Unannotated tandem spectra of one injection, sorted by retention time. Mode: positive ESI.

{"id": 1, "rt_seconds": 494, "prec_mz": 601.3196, "masses": [179.070, 259.038, 315.101, 316.104, 471.182, 499.250, 501.266, 527.246, 545.256, 601.320], "heights": [127, 146, 367, 48, 94, 95, 48, 139, 162, 1000]}

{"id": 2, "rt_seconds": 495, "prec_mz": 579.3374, "masses": [162.981, 180.992, 199.003, 219.007, 235.003, 237.055, 244.988, 262.998, 264.002, 319.062], "heights": [78, 427, 83, 81, 333, 100, 213, 1000, 85, 145]}

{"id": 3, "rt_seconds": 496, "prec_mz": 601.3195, "masses": [179.070, 259.037, 315.101, 316.103, 471.181, 499.249, 527.244, 545.256, 546.260, 601.319], "heights": [147, 176, 413, 54, 94, 116, 174, 167, 48, 1000]}

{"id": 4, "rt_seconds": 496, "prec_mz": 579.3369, "masses": [162.981, 180.992, 199.002, 219.008, 235.003, 237.056, 244.987, 262.998, 264.002, 319.062], "heights": [86, 476, 107, 90, 372, 95, 199, 1000, 84, 136]}

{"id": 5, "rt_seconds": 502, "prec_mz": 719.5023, "masses": [184.075, 221.192, 716.473, 716.975, 717.473, 717.981, 719.501], "heights": [68, 51, 1000, 905, 711, 235, 777]}

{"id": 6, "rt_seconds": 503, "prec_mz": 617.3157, "masses": [259.038, 269.141, 315.101, 393.974, 455.994, 476.001, 477.994, 540.012, 558.026, 617.317], "heights": [143, 261, 350, 170, 163, 184, 334, 884, 351, 1000]}

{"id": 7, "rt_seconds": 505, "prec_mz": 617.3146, "masses": [269.139, 315.101, 389.175, 393.975, 455.991, 475.998, 477.994, 540.012, 558.021, 617.316], "heights": [199, 271, 150, 152, 159, 199, 327, 928, 300, 1000]}

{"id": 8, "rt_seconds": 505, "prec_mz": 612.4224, "masses": [175.135, 179.072, 180.991, 199.004, 269.140, 315.103, 609.347, 609.412, 610.408, 612.424], "heights": [33, 31, 52, 31, 37, 51, 28, 35, 28, 1000]}

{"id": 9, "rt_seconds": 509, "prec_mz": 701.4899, "masses": [133.089, 184.077, 309.282, 310.288, 311.285, 337.109, 401.235, 699.494, 701.490], "heights": [7, 17, 21, 17, 10, 8, 6, 9, 1000]}

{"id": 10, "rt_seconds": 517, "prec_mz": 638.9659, "masses": [117.093, 175.136, 233.173, 297.280, 325.201, 337.108, 447.297, 505.339, 635.414, 637.436], "heights": [1000, 709, 330, 501, 627, 457, 524, 405, 495, 344]}

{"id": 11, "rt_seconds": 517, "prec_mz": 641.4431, "masses": [117.092, 175.132, 305.162, 325.206, 337.110, 389.257, 447.296, 505.335, 563.385, 641.445], "heights": [31, 18, 26, 34, 29, 33, 19, 26, 28, 1000]}

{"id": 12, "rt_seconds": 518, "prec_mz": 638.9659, "masses": [117.093, 175.134, 233.177, 325.206, 331.211, 337.110, 389.256, 447.296, 505.340, 563.384], "heights": [1000, 673, 512, 622, 571, 558, 413, 437, 526, 448]}

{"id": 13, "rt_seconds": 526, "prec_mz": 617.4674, "masses": [331.958, 393.973, 413.981, 415.978, 455.991, 475.999, 477.995, 540.011, 558.023, 617.466], "heights": [51, 113, 93, 94, 135, 158, 222, 635, 244, 1000]}

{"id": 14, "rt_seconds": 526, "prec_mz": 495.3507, "masses": [477.342, 493.357, 495.348], "heights": [68, 49, 1000]}

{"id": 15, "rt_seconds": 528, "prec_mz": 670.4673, "masses": [117.093, 389.254, 447.300, 505.342, 563.379, 621.424, 667.394, 667.516, 668.527, 670.466], "heights": [34, 21, 20, 24, 23, 25, 33, 60, 31, 1000]}

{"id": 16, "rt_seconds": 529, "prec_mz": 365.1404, "masses": [149.025, 365.141], "heights": [52, 1000]}

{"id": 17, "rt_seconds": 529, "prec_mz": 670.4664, "masses": [117.092, 175.133, 313.204, 447.293, 505.342, 563.387, 621.429, 667.520, 668.525, 670.466], "heights": [36, 27, 20, 23, 19, 28, 19, 38, 22, 1000]}

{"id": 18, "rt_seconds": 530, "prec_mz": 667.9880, "masses": [117.093, 157.104, 175.135, 313.204, 389.254, 447.296, 505.341, 563.385, 621.428, 665.501], "heights": [1000, 454, 964, 389, 627, 473, 560, 392, 384, 701]}

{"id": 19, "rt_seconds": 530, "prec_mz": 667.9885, "masses": [115.078, 117.092, 175.135, 233.178, 389.257, 447.299, 505.340, 563.382, 621.426, 665.501], "heights": [358, 1000, 679, 589, 716, 748, 562, 416, 391, 504]}

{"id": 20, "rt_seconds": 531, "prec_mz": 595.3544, "masses": [133.088, 199.136, 261.140, 465.224, 539.292, 540.291, 592.403, 593.336, 593.410, 595.353], "heights": [26, 29, 32, 48, 132, 50, 48, 83, 45, 1000]}

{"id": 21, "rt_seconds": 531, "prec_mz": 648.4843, "masses": [87.046, 99.082, 108.087, 117.093, 157.125, 175.136, 264.272, 278.992, 337.108, 338.112], "heights": [96, 107, 134, 178, 73, 159, 149, 89, 1000, 157]}

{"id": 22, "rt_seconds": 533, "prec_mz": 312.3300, "masses": [88.077, 105.034, 133.104, 149.061, 310.310, 312.330], "heights": [162, 108, 16, 205, 41, 1000]}

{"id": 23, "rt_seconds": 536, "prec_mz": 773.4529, "masses": [89.060, 133.088, 184.076, 337.108, 338.113, 459.329, 460.332, 461.333], "heights": [32, 56, 46, 263, 53, 1000, 348, 49]}

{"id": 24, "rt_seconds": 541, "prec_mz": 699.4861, "masses": [117.093, 175.134, 186.125, 233.176, 389.256, 447.297, 505.339, 621.422, 679.469, 699.487], "heights": [35, 47, 23, 22, 32, 42, 34, 22, 27, 1000]}

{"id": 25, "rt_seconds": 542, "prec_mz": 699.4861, "masses": [117.093, 157.104, 175.134, 184.074, 233.179, 389.254, 447.297, 505.341, 621.424, 699.486], "heights": [49, 21, 31, 34, 27, 35, 48, 38, 22, 1000]}

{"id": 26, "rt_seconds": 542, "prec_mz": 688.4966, "masses": [117.093, 157.106, 175.135, 389.256, 447.296, 505.340, 563.384, 621.424, 686.461, 686.959], "heights": [609, 227, 498, 382, 515, 393, 275, 238, 1000, 548]}

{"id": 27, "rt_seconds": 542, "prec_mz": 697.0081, "masses": [117.092, 157.104, 175.134, 186.127, 233.178, 389.256, 447.299, 505.338, 563.382, 621.424], "heights": [1000, 480, 951, 608, 478, 607, 714, 502, 458, 463]}

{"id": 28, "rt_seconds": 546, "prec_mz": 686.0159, "masses": [115.078, 117.092, 157.122, 175.134, 389.254, 447.297, 505.341, 563.386, 621.428, 679.467], "heights": [486, 690, 308, 725, 655, 1000, 623, 490, 405, 332]}

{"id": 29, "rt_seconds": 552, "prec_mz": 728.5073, "masses": [184.075, 505.342, 563.385, 724.981, 725.508, 725.842, 726.175, 726.511, 726.840, 728.506], "heights": [43, 40, 49, 101, 268, 254, 183, 105, 47, 1000]}

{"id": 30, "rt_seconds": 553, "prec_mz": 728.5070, "masses": [117.092, 389.255, 447.297, 505.336, 724.981, 725.505, 725.838, 726.176, 726.510, 728.507], "heights": [34, 38, 52, 41, 36, 143, 128, 101, 52, 1000]}

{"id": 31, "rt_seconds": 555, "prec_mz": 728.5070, "masses": [117.092, 389.255, 447.295, 505.338, 563.381, 725.505, 725.840, 726.176, 726.507, 728.506], "heights": [40, 39, 51, 37, 38, 79, 76, 45, 34, 1000]}

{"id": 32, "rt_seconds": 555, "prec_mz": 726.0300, "masses": [117.093, 157.106, 175.134, 186.125, 233.178, 389.256, 447.297, 505.340, 563.380, 621.426], "heights": [1000, 464, 996, 446, 618, 577, 935, 784, 670, 472]}

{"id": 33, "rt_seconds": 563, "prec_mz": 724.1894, "masses": [117.092, 175.134, 389.255, 409.272, 438.291, 447.299, 505.340, 525.357, 621.425, 679.470], "heights": [699, 735, 888, 750, 840, 993, 833, 742, 1000, 802]}

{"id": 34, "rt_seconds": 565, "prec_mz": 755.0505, "masses": [117.093, 175.135, 184.076, 186.125, 233.178, 389.252, 447.296, 505.339, 563.380, 621.425], "heights": [1000, 692, 862, 578, 698, 756, 958, 688, 589, 729]}

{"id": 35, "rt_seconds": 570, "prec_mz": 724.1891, "masses": [117.091, 409.273, 438.291, 447.296, 467.314, 496.335, 505.337, 621.425, 720.989, 721.492], "heights": [618, 634, 548, 710, 564, 508, 645, 681, 504, 1000]}

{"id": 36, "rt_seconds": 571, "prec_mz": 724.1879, "masses": [117.092, 389.253, 409.273, 438.291, 447.295, 467.315, 621.423, 679.466, 720.989, 721.496], "heights": [1000, 554, 646, 679, 812, 531, 588, 739, 757, 660]}

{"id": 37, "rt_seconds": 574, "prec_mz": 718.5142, "masses": [117.092, 175.135, 233.175, 389.253, 409.270, 438.292, 447.299, 467.314, 496.335, 505.339], "heights": [1000, 745, 496, 632, 881, 522, 717, 693, 577, 580]}

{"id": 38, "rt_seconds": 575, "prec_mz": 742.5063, "masses": [87.045, 117.092, 184.076, 359.208, 389.257, 505.339, 563.375, 621.433, 739.575, 742.503], "heights": [40, 37, 33, 25, 27, 27, 27, 27, 47, 1000]}

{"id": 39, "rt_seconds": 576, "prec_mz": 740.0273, "masses": [87.046, 117.091, 175.133, 184.075, 200.124, 447.297, 720.005, 737.523, 737.551, 738.498], "heights": [968, 553, 812, 709, 519, 736, 633, 834, 1000, 523]}

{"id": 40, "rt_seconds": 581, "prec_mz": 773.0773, "masses": [117.092, 157.124, 175.135, 233.177, 389.254, 447.297, 505.338, 563.381, 621.425, 679.467], "heights": [858, 376, 858, 475, 849, 1000, 824, 797, 601, 486]}

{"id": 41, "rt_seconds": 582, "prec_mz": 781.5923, "masses": [117.092, 175.135, 186.126, 233.176, 389.255, 447.296, 505.340, 563.381, 621.425, 679.467], "heights": [947, 783, 580, 541, 833, 1000, 906, 784, 735, 698]}

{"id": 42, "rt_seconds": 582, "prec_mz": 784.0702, "masses": [117.092, 175.135, 184.075, 186.125, 389.254, 447.296, 505.337, 563.381, 621.423, 679.466], "heights": [1000, 647, 483, 523, 648, 769, 792, 727, 688, 550]}

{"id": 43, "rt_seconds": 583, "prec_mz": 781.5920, "masses": [117.092, 175.135, 186.126, 233.177, 389.254, 447.297, 505.337, 563.380, 621.424, 679.464], "heights": [917, 674, 546, 490, 826, 1000, 910, 943, 842, 649]}

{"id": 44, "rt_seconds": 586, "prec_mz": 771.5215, "masses": [87.046, 115.076, 117.092, 175.135, 200.123, 389.255, 447.296, 505.338, 679.466, 771.523], "heights": [61, 40, 67, 62, 55, 48, 60, 54, 44, 1000]}

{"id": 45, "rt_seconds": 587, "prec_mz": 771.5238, "masses": [87.045, 157.123, 175.134, 184.072, 200.123, 447.295, 475.293, 621.422, 737.512, 771.524], "heights": [63, 36, 32, 44, 49, 52, 26, 27, 40, 1000]}

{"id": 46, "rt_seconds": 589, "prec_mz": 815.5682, "masses": [117.092, 175.133, 184.075, 389.252, 447.295, 505.337, 563.380, 621.423, 679.467, 815.570], "heights": [52, 44, 411, 44, 53, 68, 47, 50, 46, 1000]}

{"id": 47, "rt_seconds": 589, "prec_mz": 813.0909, "masses": [117.092, 175.134, 184.075, 186.126, 389.253, 447.296, 505.340, 563.378, 621.422, 679.465], "heights": [193, 173, 1000, 179, 167, 218, 208, 189, 169, 140]}

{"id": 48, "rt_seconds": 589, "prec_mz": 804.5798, "masses": [117.092, 175.135, 389.254, 447.298, 505.338, 563.382, 621.424, 679.467, 737.508, 802.896], "heights": [619, 541, 461, 479, 548, 396, 325, 354, 294, 1000]}

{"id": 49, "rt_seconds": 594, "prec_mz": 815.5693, "masses": [117.092, 184.075, 389.254, 447.295, 505.337, 563.380, 621.422, 679.464, 737.507, 815.569], "heights": [42, 59, 48, 60, 55, 61, 50, 46, 35, 1000]}

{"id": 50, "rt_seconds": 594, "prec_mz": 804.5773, "masses": [117.092, 175.134, 233.177, 389.254, 447.296, 505.338, 563.379, 621.422, 679.464, 802.896], "heights": [1000, 875, 493, 780, 962, 751, 649, 675, 566, 696]}

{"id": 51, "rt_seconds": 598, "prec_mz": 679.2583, "masses": [264.270, 337.107, 338.108, 365.139, 366.105, 366.143, 367.144, 677.455, 677.491], "heights": [32, 504, 106, 1000, 33, 159, 36, 36, 44]}

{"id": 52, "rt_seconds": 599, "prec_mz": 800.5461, "masses": [117.092, 175.135, 184.074, 447.298, 505.339, 563.382, 621.423, 679.462, 795.557, 800.546], "heights": [96, 107, 84, 93, 89, 94, 85, 94, 97, 1000]}

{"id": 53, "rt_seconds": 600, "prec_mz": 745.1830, "masses": [250.254, 262.254, 263.258, 438.294, 544.511, 545.515, 562.523, 563.527, 679.461, 745.185], "heights": [96, 826, 208, 122, 203, 133, 167, 94, 94, 1000]}

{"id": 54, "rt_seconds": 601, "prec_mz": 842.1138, "masses": [117.092, 157.123, 175.134, 233.176, 389.254, 447.293, 505.335, 563.381, 621.418, 679.463], "heights": [1000, 505, 714, 565, 582, 703, 667, 857, 627, 596]}

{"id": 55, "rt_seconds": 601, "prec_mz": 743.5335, "masses": [117.092, 175.134, 250.256, 262.254, 263.257, 280.266, 467.312, 544.516, 562.524, 563.380], "heights": [134, 120, 163, 1000, 174, 160, 123, 255, 185, 112]}

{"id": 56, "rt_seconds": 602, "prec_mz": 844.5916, "masses": [117.092, 186.126, 389.253, 447.296, 505.338, 563.379, 621.425, 679.464, 737.507, 844.589], "heights": [59, 51, 63, 61, 67, 53, 66, 57, 56, 1000]}

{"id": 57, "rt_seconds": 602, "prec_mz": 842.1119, "masses": [117.091, 157.121, 175.133, 186.125, 389.251, 447.296, 505.338, 563.380, 621.420, 679.464], "heights": [1000, 526, 820, 769, 681, 872, 805, 899, 811, 681]}

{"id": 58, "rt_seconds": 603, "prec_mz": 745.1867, "masses": [117.092, 262.254, 438.291, 447.297, 467.315, 496.335, 505.337, 544.514, 679.463, 745.187], "heights": [105, 392, 132, 95, 124, 90, 94, 77, 81, 1000]}

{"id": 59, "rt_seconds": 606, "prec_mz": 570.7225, "masses": [174.072, 203.095, 232.116, 247.049, 249.063, 389.252, 447.295, 505.337, 563.373, 570.723], "heights": [64, 50, 43, 52, 62, 51, 38, 64, 48, 1000]}

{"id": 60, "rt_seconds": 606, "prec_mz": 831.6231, "masses": [117.092, 175.134, 389.253, 447.295, 505.337, 563.380, 621.421, 679.465, 829.566, 830.067], "heights": [1000, 873, 545, 789, 651, 635, 625, 636, 637, 675]}

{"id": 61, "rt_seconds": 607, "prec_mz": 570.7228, "masses": [155.081, 174.072, 203.091, 232.115, 247.047, 249.065, 389.254, 447.293, 505.340, 570.723], "heights": [51, 146, 68, 69, 51, 105, 58, 62, 82, 1000]}

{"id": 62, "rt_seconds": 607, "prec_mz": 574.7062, "masses": [174.072, 203.094, 247.050, 249.063, 307.105, 365.146, 563.379, 571.393, 571.726, 572.055], "heights": [313, 348, 242, 369, 252, 261, 218, 1000, 406, 255]}

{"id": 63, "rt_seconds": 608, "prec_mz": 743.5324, "masses": [117.092, 389.253, 409.269, 438.291, 447.293, 467.312, 496.332, 505.336, 621.421, 679.460], "heights": [853, 928, 1000, 809, 760, 865, 725, 775, 772, 709]}

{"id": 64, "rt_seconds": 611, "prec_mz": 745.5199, "masses": [409.270, 438.290, 467.311, 496.334, 505.333, 525.355, 554.374, 679.465, 737.504, 745.521], "heights": [132, 126, 137, 156, 90, 103, 93, 99, 108, 1000]}

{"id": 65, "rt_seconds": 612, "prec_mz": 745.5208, "masses": [380.248, 389.256, 409.269, 438.291, 447.295, 467.314, 496.333, 679.465, 737.511, 745.520], "heights": [101, 102, 109, 142, 106, 158, 177, 111, 145, 1000]}

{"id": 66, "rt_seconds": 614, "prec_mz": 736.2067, "masses": [117.092, 175.133, 389.255, 409.269, 438.291, 447.295, 467.312, 496.334, 505.338, 563.380], "heights": [1000, 700, 707, 772, 751, 893, 897, 917, 622, 660]}

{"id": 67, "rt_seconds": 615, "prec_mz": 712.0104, "masses": [89.060, 133.087, 144.078, 166.091, 177.113, 188.103, 221.138, 232.131, 366.140, 712.005], "heights": [894, 1000, 845, 400, 811, 357, 304, 295, 225, 229]}

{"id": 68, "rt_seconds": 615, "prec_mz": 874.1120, "masses": [117.092, 186.125, 389.253, 447.296, 505.338, 563.379, 621.423, 679.466, 737.506, 874.112], "heights": [49, 46, 44, 77, 70, 61, 60, 63, 52, 1000]}

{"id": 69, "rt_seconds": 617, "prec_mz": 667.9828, "masses": [85.103, 89.061, 133.087, 144.078, 166.091, 177.112, 188.105, 221.139, 421.244, 657.367], "heights": [126, 533, 1000, 563, 481, 671, 256, 188, 165, 188]}

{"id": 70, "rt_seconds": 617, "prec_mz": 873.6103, "masses": [117.092, 186.125, 389.254, 447.294, 505.337, 563.381, 621.422, 679.465, 737.507, 873.610], "heights": [52, 52, 55, 74, 65, 72, 62, 69, 53, 1000]}

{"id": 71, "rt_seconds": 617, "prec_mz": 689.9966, "masses": [89.060, 133.087, 144.079, 166.092, 177.115, 188.106, 377.214, 521.382, 522.390, 687.536], "heights": [320, 464, 283, 237, 323, 220, 129, 1000, 423, 248]}

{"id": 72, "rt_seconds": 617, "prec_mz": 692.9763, "masses": [89.059, 133.087, 144.079, 166.090, 355.284, 521.386, 522.388, 626.437, 648.460, 692.976], "heights": [81, 73, 52, 38, 75, 117, 130, 40, 42, 1000]}

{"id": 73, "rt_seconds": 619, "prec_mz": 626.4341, "masses": [89.061, 133.086, 144.078, 166.091, 177.114, 541.012, 613.345, 623.034, 624.035, 626.433], "heights": [32, 51, 44, 27, 34, 32, 20, 361, 94, 1000]}

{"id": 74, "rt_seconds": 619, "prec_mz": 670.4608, "masses": [89.061, 133.085, 144.077, 177.114, 325.196, 365.142, 604.417, 604.923, 605.435, 670.461], "heights": [61, 58, 69, 63, 52, 104, 130, 74, 48, 1000]}

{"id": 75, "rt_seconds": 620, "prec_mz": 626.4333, "masses": [89.061, 133.087, 144.077, 166.092, 177.114, 188.104, 541.010, 623.034, 624.035, 626.433], "heights": [37, 53, 36, 28, 33, 19, 49, 465, 117, 1000]}

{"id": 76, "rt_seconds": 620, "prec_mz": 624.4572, "masses": [477.991, 540.008, 558.019, 622.032], "heights": [38, 110, 37, 1000]}

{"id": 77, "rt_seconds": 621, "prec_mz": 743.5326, "masses": [117.091, 389.253, 409.268, 438.289, 447.293, 467.312, 496.335, 505.336, 679.460, 737.505], "heights": [628, 623, 780, 1000, 727, 893, 707, 685, 661, 715]}

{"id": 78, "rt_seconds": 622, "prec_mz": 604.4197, "masses": [89.060, 133.086, 144.077, 166.090, 177.112, 188.106, 377.214, 525.293, 569.315, 604.420], "heights": [44, 63, 38, 15, 34, 19, 12, 13, 17, 1000]}

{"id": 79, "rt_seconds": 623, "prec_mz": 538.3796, "masses": [89.061, 133.086, 144.079, 177.112, 336.806, 381.799, 426.798, 481.263, 525.290, 538.380], "heights": [25, 45, 27, 28, 15, 19, 15, 15, 27, 1000]}

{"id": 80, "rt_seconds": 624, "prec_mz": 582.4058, "masses": [117.091, 133.087, 144.079, 177.113, 389.253, 438.286, 505.335, 516.360, 558.021, 582.407], "heights": [93, 109, 87, 55, 110, 63, 74, 53, 124, 1000]}

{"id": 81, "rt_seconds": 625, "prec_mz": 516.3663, "masses": [89.061, 133.087, 144.078, 166.093, 177.113, 437.240, 481.265, 482.265, 514.390, 516.367], "heights": [32, 40, 31, 10, 32, 11, 23, 9, 12, 1000]}

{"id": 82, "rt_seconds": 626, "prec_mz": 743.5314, "masses": [117.091, 175.133, 409.268, 438.290, 447.293, 467.309, 505.336, 621.422, 679.463, 737.505], "heights": [807, 699, 893, 977, 901, 1000, 666, 650, 811, 833]}

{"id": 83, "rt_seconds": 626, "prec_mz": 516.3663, "masses": [89.060, 133.088, 177.113, 437.236, 481.269, 516.368], "heights": [33, 46, 24, 30, 28, 1000]}

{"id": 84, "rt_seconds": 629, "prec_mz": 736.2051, "masses": [117.092, 175.132, 186.126, 380.248, 389.253, 409.268, 438.290, 447.295, 467.313, 496.332], "heights": [956, 745, 695, 699, 807, 845, 1000, 866, 946, 681]}

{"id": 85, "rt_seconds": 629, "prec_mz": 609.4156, "masses": [174.073, 203.094, 232.116, 249.064, 389.255, 438.292, 447.295, 505.337, 563.379, 609.417], "heights": [63, 58, 80, 50, 62, 49, 80, 58, 75, 1000]}

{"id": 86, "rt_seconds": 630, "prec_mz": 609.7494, "masses": [117.092, 174.072, 203.093, 249.063, 389.254, 409.268, 447.294, 505.337, 563.380, 609.751], "heights": [44, 57, 44, 45, 76, 44, 72, 63, 68, 1000]}

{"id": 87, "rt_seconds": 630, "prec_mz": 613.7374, "masses": [174.073, 209.032, 232.113, 249.060, 423.189, 505.334, 563.376, 610.083, 610.420, 610.753], "heights": [343, 226, 239, 330, 226, 229, 305, 575, 1000, 458]}

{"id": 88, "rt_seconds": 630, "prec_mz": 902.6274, "masses": [117.092, 175.132, 389.252, 447.294, 505.337, 563.380, 621.421, 679.464, 737.506, 902.630], "heights": [57, 57, 55, 71, 81, 68, 86, 69, 72, 1000]}

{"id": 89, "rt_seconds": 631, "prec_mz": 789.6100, "masses": [89.060, 133.087, 177.112, 789.611], "heights": [6, 9, 6, 1000]}

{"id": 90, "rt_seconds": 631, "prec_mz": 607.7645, "masses": [117.093, 203.094, 380.248, 389.253, 409.269, 438.288, 447.294, 467.312, 505.338, 563.379], "heights": [491, 456, 350, 634, 545, 376, 1000, 448, 579, 473]}

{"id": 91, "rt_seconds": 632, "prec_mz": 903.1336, "masses": [117.091, 389.253, 447.293, 505.335, 563.379, 621.418, 679.459, 737.504, 795.547, 903.132], "heights": [50, 47, 69, 72, 70, 66, 76, 56, 53, 1000]}

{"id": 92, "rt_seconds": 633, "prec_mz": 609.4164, "masses": [117.092, 174.073, 380.251, 389.254, 438.292, 447.295, 496.329, 505.336, 563.377, 609.417], "heights": [36, 39, 33, 54, 27, 49, 31, 50, 54, 1000]}

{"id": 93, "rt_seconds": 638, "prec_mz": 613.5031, "masses": [117.094, 174.075, 232.113, 249.065, 609.748, 610.085, 610.348, 610.419, 610.757, 613.503], "heights": [23, 24, 24, 35, 67, 318, 21, 134, 47, 1000]}

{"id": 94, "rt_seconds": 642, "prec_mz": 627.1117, "masses": [175.135, 317.175, 380.249, 389.251, 409.268, 447.293, 505.334, 563.377, 621.423, 624.037], "heights": [258, 253, 226, 317, 228, 355, 296, 356, 318, 1000]}

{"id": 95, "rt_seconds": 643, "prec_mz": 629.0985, "masses": [117.092, 389.254, 438.291, 447.293, 467.311, 496.331, 505.334, 563.378, 621.423, 629.099], "heights": [42, 65, 37, 85, 32, 32, 57, 59, 65, 1000]}

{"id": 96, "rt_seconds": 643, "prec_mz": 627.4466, "masses": [117.092, 389.252, 409.268, 438.288, 447.294, 467.309, 505.336, 563.377, 621.418, 624.037], "heights": [521, 804, 573, 713, 1000, 510, 799, 649, 681, 931]}

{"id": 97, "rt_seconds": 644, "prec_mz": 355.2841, "masses": [115.966, 127.114, 146.975, 155.145, 158.997, 166.982, 174.994, 187.010, 189.005, 355.283], "heights": [70, 87, 61, 74, 78, 60, 73, 61, 148, 1000]}

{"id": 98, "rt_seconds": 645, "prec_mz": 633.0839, "masses": [174.073, 203.093, 232.115, 249.062, 307.105, 621.421, 629.102, 629.432, 629.768, 630.100], "heights": [195, 133, 142, 171, 124, 154, 129, 1000, 942, 528]}

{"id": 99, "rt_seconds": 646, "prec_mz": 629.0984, "masses": [117.092, 380.249, 389.251, 409.269, 447.293, 467.309, 505.335, 563.378, 621.422, 629.098], "heights": [31, 31, 56, 43, 71, 40, 65, 53, 53, 1000]}

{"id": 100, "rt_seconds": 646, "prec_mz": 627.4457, "masses": [117.091, 389.252, 409.271, 438.289, 447.294, 467.311, 505.337, 563.377, 621.420, 624.035], "heights": [528, 832, 594, 608, 1000, 466, 773, 681, 837, 683]}

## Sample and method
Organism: Homo sapiens
MS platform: maXis
Preparation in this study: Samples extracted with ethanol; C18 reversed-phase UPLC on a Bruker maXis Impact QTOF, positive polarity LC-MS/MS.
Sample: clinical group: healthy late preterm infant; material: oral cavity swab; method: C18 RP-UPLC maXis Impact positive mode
